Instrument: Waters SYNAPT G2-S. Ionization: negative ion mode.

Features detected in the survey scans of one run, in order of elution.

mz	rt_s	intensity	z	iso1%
549.303	438	1.2e3	1	35
637.317	438	1.2e3	-	-
471.240	438	6.4e2	-	-
293.141	438	4.8e2	-	-
197.118	439	2.3e3	-	-
585.268	439	8.4e2	-	-
351.218	439	4.0e2	-	-
664.339	439	3.8e2	-	-
547.289	441	3.4e3	1	45
483.275	441	2.6e3	-	-
481.206	441	1.9e3	-	-
764.214	441	7.2e2	-	-
545.279	441	6.7e2	-	-
785.328	441	4.2e2	-	-
223.134	441	4.0e2	-	-
583.255	441	4.0e2	-	-
473.289	441	3.5e2	-	-
556.246	442	2.1e3	1	40
838.222	442	1.8e3	1	45
480.277	442	1.6e3	1	29
582.244	442	1.4e3	-	-
628.246	442	1.4e3	-	-
717.345	442	1.4e3	1	41
696.232	442	1.1e3	-	-
906.210	442	9.5e2	1	26
624.233	442	9.4e2	-	-
610.302	442	7.1e2	-	-
520.268	442	7.1e2	-	-
540.298	442	6.0e2	-	-
545.312	442	4.0e2	-	-
461.179	442	3.5e2	-	-
375.183	443	8.8e2	-	-
804.560	443	5.0e2	-	-
602.287	443	4.0e2	-	-
647.340	444	3.2e3	-	-
510.287	444	3.1e3	1	30
509.274	444	1.2e3	-	-
213.033	444	6.7e2	-	-
653.290	444	4.4e2	-	-
543.298	445	1.6e3	1	39
